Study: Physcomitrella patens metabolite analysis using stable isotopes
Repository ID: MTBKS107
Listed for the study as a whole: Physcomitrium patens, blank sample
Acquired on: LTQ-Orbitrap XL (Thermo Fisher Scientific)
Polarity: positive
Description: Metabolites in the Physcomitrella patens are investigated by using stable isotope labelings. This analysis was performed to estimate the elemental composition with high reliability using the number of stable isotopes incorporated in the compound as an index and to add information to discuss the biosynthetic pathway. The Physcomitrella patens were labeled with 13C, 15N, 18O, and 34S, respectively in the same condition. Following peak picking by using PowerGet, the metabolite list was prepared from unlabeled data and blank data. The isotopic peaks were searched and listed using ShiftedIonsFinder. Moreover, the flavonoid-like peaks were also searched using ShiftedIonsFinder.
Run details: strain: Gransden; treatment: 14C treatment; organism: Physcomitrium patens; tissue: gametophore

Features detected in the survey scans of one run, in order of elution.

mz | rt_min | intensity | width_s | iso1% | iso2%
1120.411 | 6.56 | 7.9e4 | 7 | 153 | -
332.137 | 6.56 | 7.8e4 | 15 | - | -
1117.902 | 6.56 | 7.7e4 | 7 | 114 | -
849.301 | 6.56 | 7.1e4 | 10 | 86 | 60
1110.393 | 6.56 | 6.8e4 | 11 | - | -
693.267 | 6.56 | 6.6e4 | 15 | - | -
198.097 | 6.56 | 6.5e4 | 14 | - | -
713.705 | 6.56 | 6.1e4 | 8 | 85 | -
695.274 | 6.56 | 5.9e4 | 17 | - | -
292.102 | 6.56 | 5.7e4 | 14 | - | -
309.109 | 6.56 | 5.1e4 | 16 | - | -
342.140 | 6.56 | 5.0e4 | 13 | - | -
886.268 | 6.56 | 4.9e4 | 12 | - | -
1109.389 | 6.56 | 4.6e4 | 11 | - | -
129.046 | 6.56 | 4.5e4 | 12 | - | -
261.088 | 6.56 | 4.0e4 | 17 | - | -
353.157 | 6.56 | 4.0e4 | 14 | - | -
530.210 | 6.56 | 3.6e4 | 7 | - | -
352.154 | 6.56 | 3.2e4 | 18 | - | -
493.186 | 6.56 | 3.1e4 | 11 | - | -
724.199 | 6.56 | 3.0e4 | 10 | - | -
127.039 | 6.58 | 2.3e5 | 14 | - | -
366.170 | 6.58 | 2.2e5 | 18 | - | -
289.092 | 6.58 | 2.0e5 | 14 | - | -
146.053 | 6.58 | 1.7e5 | 14 | - | -
128.042 | 6.58 | 1.5e5 | 8 | - | -
1055.420 | 6.58 | 1.4e5 | 10 | 81 | 63
362.138 | 6.58 | 1.4e5 | 10 | - | -
291.099 | 6.58 | 1.4e5 | 14 | - | -
711.297 | 6.58 | 1.4e5 | 12 | - | -
712.300 | 6.58 | 1.3e5 | 12 | - | -
1030.367 | 6.58 | 1.2e5 | 8 | 77 | 82
1044.383 | 6.58 | 1.1e5 | 10 | - | -
363.141 | 6.58 | 1.0e5 | 10 | - | -
527.201 | 6.58 | 9.9e4 | 10 | 53 | -
348.140 | 6.58 | 9.8e4 | 10 | - | -
1389.511 | 6.58 | 9.4e4 | 10 | 107 | 108
311.127 | 6.58 | 9.2e4 | 10 | - | -
307.102 | 6.58 | 8.8e4 | 10 | - | -
259.081 | 6.58 | 7.9e4 | 19 | - | -
165.067 | 6.58 | 7.6e4 | 14 | - | -
260.085 | 6.58 | 7.2e4 | 17 | - | -
694.270 | 6.58 | 6.7e4 | 10 | - | -
349.144 | 6.58 | 6.4e4 | 10 | - | -
147.056 | 6.58 | 6.3e4 | 10 | - | -
1028.360 | 6.58 | 6.3e4 | 7 | - | -
733.308 | 6.58 | 5.6e4 | 8 | - | -
287.117 | 6.58 | 5.4e4 | 20 | - | -
1388.508 | 6.58 | 5.3e4 | 10 | - | -
360.159 | 6.58 | 5.2e4 | 14 | - | -
732.305 | 6.58 | 5.1e4 | 8 | - | -
731.301 | 6.58 | 5.0e4 | 8 | - | -
333.140 | 6.58 | 4.8e4 | 12 | - | -
364.144 | 6.58 | 4.8e4 | 8 | - | -
696.277 | 6.58 | 4.8e4 | 22 | - | -
885.265 | 6.58 | 4.7e4 | 8 | - | -
312.130 | 6.58 | 4.7e4 | 10 | - | -
350.147 | 6.58 | 4.5e4 | 10 | - | -
529.207 | 6.58 | 4.5e4 | 7 | - | -
334.143 | 6.58 | 4.4e4 | 8 | - | -
887.773 | 6.58 | 4.4e4 | 8 | - | -
180.087 | 6.58 | 4.2e4 | 20 | - | -
360.138 | 6.58 | 4.2e4 | 12 | - | -
351.150 | 6.58 | 3.8e4 | 10 | - | -
166.070 | 6.58 | 3.7e4 | 9 | - | -
181.090 | 6.58 | 3.6e4 | 19 | - | -
343.143 | 6.58 | 3.6e4 | 13 | - | -
188.617 | 6.58 | 3.2e4 | 27 | - | -
272.085 | 6.58 | 3.1e4 | 11 | - | -
199.101 | 6.58 | 3.1e4 | 18 | - | -
355.111 | 6.61 | 2.0e5 | 9 | 22 | -
220.064 | 6.61 | 1.3e5 | 9 | - | -
356.149 | 6.61 | 6.8e4 | 9 | - | -
371.588 | 6.61 | 6.4e4 | 22 | - | -
255.101 | 6.61 | 5.4e4 | 7 | - | -
286.113 | 6.61 | 5.4e4 | 18 | - | -
1397.538 | 6.61 | 3.7e4 | 7 | - | -
188.636 | 6.61 | 3.6e4 | 24 | - | -
188.639 | 6.61 | 3.3e4 | 25 | - | -
188.615 | 6.61 | 3.1e4 | 25 | - | -
188.643 | 6.61 | 3.0e4 | 27 | - | -
436.178 | 6.64 | 2.3e5 | 7 | - | -
358.117 | 6.64 | 1.4e5 | 9 | - | -
471.176 | 6.64 | 1.4e5 | 11 | - | -
390.144 | 6.64 | 1.4e5 | 9 | - | -
1242.451 | 6.64 | 1.1e5 | 7 | 92 | -
472.179 | 6.64 | 1.1e5 | 11 | 44 | -
197.063 | 6.64 | 1.0e5 | 9 | - | -
359.120 | 6.64 | 1.0e5 | 9 | - | -
372.118 | 6.64 | 8.9e4 | 11 | - | -
1241.447 | 6.64 | 8.2e4 | 7 | - | -
361.146 | 6.64 | 5.6e4 | 13 | - | -
584.242 | 6.64 | 5.3e4 | 7 | - | -
541.643 | 6.64 | 4.8e4 | 14 | - | -
583.238 | 6.64 | 4.7e4 | 7 | - | -
197.061 | 6.64 | 4.5e4 | 9 | - | -
360.124 | 6.64 | 4.1e4 | 7 | - | -
198.044 | 6.64 | 4.0e4 | 15 | - | -
188.630 | 6.64 | 3.9e4 | 22 | - | -
188.627 | 6.64 | 3.7e4 | 25 | - | -
540.187 | 6.67 | 2.2e5 | 9 | 47 | -
400.175 | 6.67 | 1.3e5 | 7 | - | -
294.041 | 6.67 | 1.3e5 | 9 | - | -
907.357 | 6.67 | 1.0e5 | 7 | 64 | -
906.354 | 6.67 | 9.5e4 | 7 | - | -
468.615 | 6.67 | 8.7e4 | 9 | 69 | -
561.227 | 6.67 | 8.5e4 | 9 | - | -
564.237 | 6.67 | 8.5e4 | 9 | - | -
234.020 | 6.67 | 8.4e4 | 11 | - | -
563.234 | 6.67 | 7.9e4 | 7 | - | -
562.230 | 6.67 | 7.7e4 | 7 | - | -
565.240 | 6.67 | 7.7e4 | 7 | - | -
241.126 | 6.67 | 6.7e4 | 7 | - | -
296.553 | 6.67 | 5.9e4 | 9 | - | -
577.139 | 6.67 | 5.5e4 | 9 | - | -
640.175 | 6.67 | 5.0e4 | 7 | - | -
283.132 | 6.67 | 4.7e4 | 11 | - | -
811.233 | 6.67 | 4.5e4 | 7 | - | -
196.054 | 6.67 | 4.5e4 | 9 | - | -
576.136 | 6.67 | 4.0e4 | 9 | - | -
362.165 | 6.67 | 3.6e4 | 18 | - | -
361.165 | 6.67 | 3.2e4 | 14 | - | -
308.127 | 6.70 | 1.7e5 | 10 | - | -
881.319 | 6.70 | 1.3e5 | 8 | 57 | -
309.131 | 6.70 | 1.2e5 | 10 | - | -
880.316 | 6.70 | 9.4e4 | 8 | - | -
297.055 | 6.70 | 9.3e4 | 9 | 35 | -
785.224 | 6.70 | 8.9e4 | 22 | - | -
166.522 | 6.70 | 8.1e4 | 12 | - | -
786.227 | 6.70 | 7.7e4 | 27 | - | -
370.585 | 6.70 | 7.6e4 | 22 | - | -
310.134 | 6.70 | 5.3e4 | 10 | - | -
740.158 | 6.70 | 5.0e4 | 20 | - | -
417.136 | 6.70 | 4.1e4 | 8 | - | -
372.090 | 6.70 | 3.9e4 | 20 | 66 | -
683.226 | 6.70 | 3.8e4 | 6 | - | -
520.170 | 6.70 | 3.8e4 | 8 | - | -
521.173 | 6.70 | 3.0e4 | 12 | - | -
742.165 | 6.70 | 3.0e4 | 20 | - | -
668.233 | 6.74 | 2.1e5 | 12 | - | -
670.240 | 6.74 | 2.1e5 | 12 | 66 | 42
718.263 | 6.74 | 1.5e5 | 10 | - | -
719.266 | 6.74 | 1.2e5 | 10 | 67 | 31
220.040 | 6.74 | 1.1e5 | 18 | - | -
219.538 | 6.74 | 1.1e5 | 22 | - | -
667.230 | 6.74 | 1.1e5 | 14 | - | -
717.260 | 6.74 | 9.9e4 | 10 | - | -
371.087 | 6.74 | 8.1e4 | 20 | - | -
279.048 | 6.74 | 7.9e4 | 19 | - | -
220.542 | 6.74 | 7.1e4 | 19 | - | -
1061.383 | 6.74 | 5.2e4 | 8 | 66 | 61
370.083 | 6.74 | 4.9e4 | 20 | - | -
222.079 | 6.74 | 4.6e4 | 8 | - | -
399.143 | 6.74 | 4.2e4 | 8 | - | -
492.183 | 6.74 | 3.7e4 | 29 | - | -
1208.444 | 6.74 | 3.2e4 | 10 | - | -
488.169 | 6.77 | 1.9e5 | 21 | - | -
204.087 | 6.77 | 1.9e5 | 8 | - | -
1029.383 | 6.77 | 1.9e5 | 12 | 89 | 61
205.118 | 6.77 | 1.9e5 | 14 | - | -
489.173 | 6.77 | 1.6e5 | 21 | - | -
1028.380 | 6.77 | 1.5e5 | 12 | - | -
263.087 | 6.77 | 1.3e5 | 12 | - | -
487.166 | 6.77 | 1.3e5 | 21 | - | -
394.156 | 6.77 | 1.3e5 | 13 | 25 | -
864.320 | 6.77 | 1.0e5 | 10 | - | -
206.122 | 6.77 | 1.0e5 | 12 | - | -
1027.377 | 6.77 | 9.9e4 | 12 | - | -
205.090 | 6.77 | 9.4e4 | 8 | - | -
490.176 | 6.77 | 9.2e4 | 21 | - | -
264.091 | 6.77 | 8.4e4 | 10 | - | -
272.134 | 6.77 | 5.9e4 | 6 | - | -
396.035 | 6.77 | 5.4e4 | 20 | - | -
491.180 | 6.77 | 5.3e4 | 12 | - | -
397.038 | 6.77 | 5.2e4 | 20 | - | -
734.266 | 6.77 | 4.8e4 | 8 | - | -
735.269 | 6.77 | 4.3e4 | 10 | - | -
134.081 | 6.77 | 4.3e4 | 6 | - | -
736.272 | 6.77 | 4.0e4 | 8 | - | -
1191.436 | 6.77 | 4.0e4 | 15 | 95 | 105
874.353 | 6.77 | 3.9e4 | 8 | - | -
206.093 | 6.77 | 3.9e4 | 6 | - | -
444.052 | 6.77 | 3.7e4 | 19 | - | -
1026.373 | 6.77 | 3.2e4 | 10 | - | -
443.049 | 6.77 | 3.1e4 | 19 | - | -
528.223 | 6.80 | 1.2e5 | 11 | - | -
280.051 | 6.80 | 1.1e5 | 17 | - | -
442.104 | 6.80 | 1.0e5 | 19 | - | -
441.101 | 6.80 | 9.9e4 | 17 | - | -
281.055 | 6.80 | 9.6e4 | 11 | - | -
529.227 | 6.80 | 8.9e4 | 11 | - | -
559.091 | 6.80 | 6.6e4 | 11 | 55 | -
452.113 | 6.80 | 6.6e4 | 13 | 89 | -
530.230 | 6.80 | 6.0e4 | 11 | - | -
948.280 | 6.80 | 5.4e4 | 13 | 81 | -
947.277 | 6.80 | 5.2e4 | 10 | - | -
531.233 | 6.80 | 5.1e4 | 11 | - | -
558.088 | 6.80 | 4.5e4 | 13 | - | -
451.612 | 6.80 | 4.4e4 | 11 | - | -
532.237 | 6.80 | 4.3e4 | 11 | - | -
624.175 | 6.80 | 4.3e4 | 8 | - | -
533.641 | 6.80 | 4.2e4 | 13 | 89 | -
533.240 | 6.80 | 3.9e4 | 11 | - | -
533.140 | 6.80 | 3.9e4 | 13 | - | -
946.274 | 6.80 | 3.9e4 | 11 | - | -
875.357 | 6.80 | 3.7e4 | 8 | 82 | -
207.125 | 6.80 | 3.3e4 | 12 | - | -
551.238 | 6.80 | 3.2e4 | 11 | - | -
544.136 | 6.80 | 3.1e4 | 11 | - | -
902.212 | 6.80 | 3.0e4 | 8 | - | -
896.319 | 6.80 | 3.0e4 | 6 | - | -
507.183 | 6.84 | 2.1e5 | 15 | - | -
505.177 | 6.84 | 1.9e5 | 13 | - | -
269.153 | 6.84 | 1.4e5 | 20 | 11 | -
508.187 | 6.84 | 1.2e5 | 15 | - | -
280.553 | 6.84 | 1.1e5 | 11 | - | -
604.157 | 6.84 | 7.7e4 | 13 | - | -
605.160 | 6.84 | 6.4e4 | 13 | 63 | 30
603.154 | 6.84 | 6.3e4 | 13 | - | -
281.556 | 6.84 | 6.0e4 | 9 | - | -
1012.356 | 6.84 | 4.0e4 | 13 | 64 | 53
829.283 | 6.88 | 4.5e4 | 19 | - | -
295.096 | 6.91 | 1.5e5 | 9 | - | -
832.293 | 6.91 | 1.4e5 | 13 | 79 | 53
831.289 | 6.91 | 1.4e5 | 15 | - | -
830.286 | 6.91 | 1.1e5 | 13 | - | -
296.099 | 6.91 | 1.1e5 | 9 | - | -
443.108 | 6.91 | 8.0e4 | 19 | 75 | -
242.087 | 6.91 | 7.6e4 | 17 | - | -
186.956 | 6.91 | 7.1e4 | 23 | - | -
442.606 | 6.91 | 5.3e4 | 9 | - | -
297.103 | 6.91 | 5.2e4 | 9 | - | -
276.970 | 6.91 | 3.8e4 | 15 | - | -
198.089 | 6.95 | 1.4e5 | 9 | - | -
846.309 | 6.95 | 1.3e5 | 15 | - | -
651.226 | 6.95 | 1.2e5 | 13 | - | -
650.222 | 6.95 | 1.2e5 | 13 | - | -
652.229 | 6.95 | 9.4e4 | 13 | - | -
653.232 | 6.95 | 7.4e4 | 11 | 52 | 37
243.090 | 6.95 | 5.6e4 | 17 | - | -
362.081 | 6.95 | 5.6e4 | 9 | 62 | -
649.219 | 6.95 | 5.4e4 | 15 | - | -
158.961 | 6.95 | 5.3e4 | 19 | - | -
361.580 | 6.95 | 5.2e4 | 7 | - | -
270.118 | 6.95 | 4.8e4 | 13 | - | -
262.103 | 6.95 | 4.4e4 | 23 | - | -
767.213 | 6.95 | 4.0e4 | 11 | 67 | -
263.107 | 6.95 | 3.5e4 | 24 | - | -
271.122 | 6.95 | 3.3e4 | 27 | - | -
323.147 | 6.95 | 3.2e4 | 9 | - | -
766.210 | 6.95 | 3.0e4 | 9 | - | -
297.137 | 6.99 | 1.4e5 | 8 | - | -
374.166 | 6.99 | 1.3e5 | 12 | - | -
322.143 | 6.99 | 5.5e4 | 9 | - | -
207.106 | 7.03 | 2.0e5 | 8 | - | -
1011.372 | 7.03 | 1.8e5 | 8 | 92 | 76
217.106 | 7.03 | 1.6e5 | 5 | - | -
1010.369 | 7.03 | 1.6e5 | 8 | - | -
217.607 | 7.03 | 1.5e5 | 5 | - | -
238.038 | 7.03 | 1.5e5 | 9 | - | -
1009.366 | 7.03 | 1.2e5 | 8 | - | -
218.109 | 7.03 | 9.4e4 | 7 | - | -
994.345 | 7.03 | 8.3e4 | 8 | 63 | 50
286.113 | 7.03 | 7.7e4 | 9 | - | -
434.208 | 7.03 | 7.4e4 | 7 | - | -
239.041 | 7.03 | 7.3e4 | 9 | - | -
272.088 | 7.03 | 7.2e4 | 9 | - | -
433.204 | 7.03 | 7.2e4 | 5 | - | -
208.109 | 7.03 | 6.9e4 | 9 | - | -
814.282 | 7.03 | 6.3e4 | 14 | 67 | -
993.343 | 7.03 | 6.2e4 | 8 | - | -
813.279 | 7.03 | 6.1e4 | 12 | - | -
492.193 | 7.03 | 5.6e4 | 9 | - | -
667.230 | 7.03 | 5.3e4 | 8 | - | -
493.196 | 7.03 | 5.2e4 | 9 | - | -
812.275 | 7.03 | 4.9e4 | 12 | - | -
992.340 | 7.03 | 4.5e4 | 8 | - | -
102.063 | 7.05 | 2.2e5 | 7 | - | -
502.149 | 7.05 | 2.1e5 | 7 | - | -
291.130 | 7.05 | 1.9e5 | 5 | - | -
250.111 | 7.05 | 1.9e5 | 5 | - | -
386.067 | 7.05 | 1.9e5 | 5 | - | -
331.143 | 7.05 | 1.8e5 | 9 | - | -
138.084 | 7.05 | 1.6e5 | 7 | - | -
260.095 | 7.05 | 1.5e5 | 7 | - | -
205.118 | 7.05 | 1.4e5 | 7 | - | -
292.133 | 7.05 | 1.4e5 | 5 | - | -
167.093 | 7.05 | 1.3e5 | 5 | - | -
280.113 | 7.05 | 1.1e5 | 7 | - | -
387.070 | 7.05 | 1.1e5 | 5 | - | -
332.146 | 7.05 | 1.0e5 | 9 | - | -
125.043 | 7.05 | 9.8e4 | 7 | - | -
295.102 | 7.05 | 9.2e4 | 9 | - | -
568.172 | 7.05 | 8.7e4 | 7 | - | -
219.098 | 7.05 | 8.1e4 | 5 | - | -
275.070 | 7.05 | 7.3e4 | 5 | - | -
251.115 | 7.05 | 7.2e4 | 5 | - | -
861.290 | 7.05 | 7.0e4 | 5 | - | -
220.101 | 7.05 | 6.3e4 | 5 | - | -
268.587 | 7.05 | 6.2e4 | 5 | - | -
224.059 | 7.05 | 6.1e4 | 7 | - | -
217.523 | 7.05 | 6.1e4 | 7 | - | -
310.150 | 7.05 | 5.9e4 | 7 | 31 | -
103.066 | 7.05 | 5.6e4 | 9 | - | -
142.092 | 7.05 | 5.4e4 | 5 | - | -
320.145 | 7.05 | 5.4e4 | 7 | - | -
139.088 | 7.05 | 5.2e4 | 7 | - | -
203.103 | 7.05 | 5.1e4 | 7 | - | -
418.135 | 7.05 | 4.7e4 | 5 | - | -
269.089 | 7.05 | 4.5e4 | 5 | - | -
198.045 | 7.05 | 4.5e4 | 9 | - | -
118.123 | 7.05 | 4.4e4 | 5 | - | -
188.626 | 7.05 | 4.4e4 | 14 | - | -
373.136 | 7.05 | 4.4e4 | 5 | - | -
151.060 | 7.05 | 4.3e4 | 7 | - | -
174.087 | 7.05 | 4.0e4 | 5 | - | -
188.634 | 7.05 | 4.0e4 | 9 | - | -
263.124 | 7.05 | 3.9e4 | 9 | - | -
299.134 | 7.05 | 3.9e4 | 7 | - | -
188.641 | 7.05 | 3.9e4 | 9 | - | -
317.164 | 7.05 | 3.7e4 | 7 | - | -
133.050 | 7.05 | 3.7e4 | 9 | - | -
188.618 | 7.05 | 3.6e4 | 14 | - | -
296.106 | 7.05 | 3.6e4 | 7 | - | -
666.124 | 7.05 | 3.5e4 | 9 | - | -
272.126 | 7.05 | 3.5e4 | 9 | - | -
188.637 | 7.05 | 3.5e4 | 14 | - | -
188.613 | 7.05 | 3.1e4 | 9 | - | -
188.649 | 7.05 | 3.0e4 | 9 | - | -
385.153 | 7.08 | 2.3e5 | 7 | - | -
361.136 | 7.08 | 2.1e5 | 7 | - | -
519.175 | 7.08 | 2.1e5 | 7 | - | -
343.106 | 7.08 | 1.9e5 | 7 | - | -
384.150 | 7.08 | 1.9e5 | 7 | - | -
344.134 | 7.08 | 1.5e5 | 7 | - | -
520.179 | 7.08 | 1.3e5 | 7 | - | -
362.139 | 7.08 | 1.2e5 | 7 | - | -
344.109 | 7.08 | 1.1e5 | 7 | - | -
386.157 | 7.08 | 1.1e5 | 7 | - | -
218.024 | 7.08 | 8.9e4 | 7 | - | -
438.073 | 7.08 | 8.2e4 | 5 | - | -
699.239 | 7.08 | 8.1e4 | 9 | - | -
377.048 | 7.08 | 7.4e4 | 9 | - | -
521.182 | 7.08 | 7.3e4 | 7 | 45 | -
700.242 | 7.08 | 7.3e4 | 9 | - | -
346.125 | 7.08 | 7.1e4 | 5 | - | -
378.051 | 7.08 | 6.4e4 | 9 | - | -
437.069 | 7.08 | 6.3e4 | 5 | - | -
701.245 | 7.08 | 5.4e4 | 9 | - | -
316.160 | 7.08 | 5.2e4 | 7 | - | -
351.122 | 7.08 | 5.2e4 | 8 | - | -
698.234 | 7.08 | 4.8e4 | 7 | - | -
702.249 | 7.08 | 4.6e4 | 9 | - | -
347.128 | 7.08 | 4.4e4 | 5 | - | -
333.149 | 7.08 | 4.4e4 | 9 | - | -
379.055 | 7.08 | 4.1e4 | 8 | - | -
367.117 | 7.08 | 4.0e4 | 5 | - | -
148.060 | 7.08 | 3.9e4 | 10 | - | -
264.091 | 7.08 | 3.9e4 | 14 | - | -
352.126 | 7.08 | 3.9e4 | 5 | - | -
130.086 | 7.08 | 3.1e4 | 5 | - | -
308.087 | 7.11 | 1.0e5 | 10 | - | -
263.087 | 7.11 | 9.8e4 | 14 | - | -
308.588 | 7.11 | 8.0e4 | 12 | 60 | -
326.025 | 7.11 | 5.1e4 | 8 | - | -
264.522 | 7.11 | 4.8e4 | 8 | 55 | -
307.083 | 7.11 | 4.5e4 | 10 | - | -
325.021 | 7.11 | 4.1e4 | 10 | - | -
284.098 | 7.11 | 3.9e4 | 10 | - | -
446.151 | 7.11 | 3.7e4 | 15 | - | -
528.038 | 7.11 | 3.4e4 | 8 | - | -
222.061 | 7.11 | 3.2e4 | 10 | - | -
119.090 | 7.14 | 1.8e5 | 6 | - | -
307.585 | 7.14 | 9.1e4 | 12 | - | -
140.011 | 7.14 | 3.5e4 | 16 | - | -
279.074 | 7.14 | 3.5e4 | 10 | - | -
277.972 | 7.14 | 3.4e4 | 11 | - | -
278.975 | 7.14 | 3.0e4 | 11 | - | -
323.973 | 7.18 | 2.0e5 | 15 | - | -
120.093 | 7.18 | 1.5e5 | 6 | - | -
293.008 | 7.18 | 1.3e5 | 15 | - | -
233.946 | 7.18 | 1.2e5 | 19 | - | -
294.012 | 7.18 | 8.9e4 | 13 | - | -
324.976 | 7.18 | 8.0e4 | 22 | - | -
234.949 | 7.18 | 5.4e4 | 19 | 23 | -
295.015 | 7.18 | 4.0e4 | 11 | - | -
286.925 | 7.18 | 3.4e4 | 20 | - | -
152.055 | 7.18 | 3.4e4 | 11 | - | -
325.980 | 7.18 | 3.3e4 | 13 | - | -
277.936 | 7.18 | 3.3e4 | 17 | - | -
460.185 | 7.18 | 3.0e4 | 9 | - | -
457.175 | 7.22 | 1.2e5 | 11 | - | -
458.178 | 7.22 | 9.2e4 | 11 | - | -
456.171 | 7.22 | 8.4e4 | 11 | - | -
121.096 | 7.22 | 6.5e4 | 11 | - | -
461.206 | 7.22 | 5.5e4 | 11 | - | -
459.181 | 7.22 | 4.9e4 | 11 | - | -
462.209 | 7.22 | 4.6e4 | 11 | - | -
274.972 | 7.22 | 4.2e4 | 20 | - | -
204.992 | 7.22 | 3.6e4 | 84 | - | -
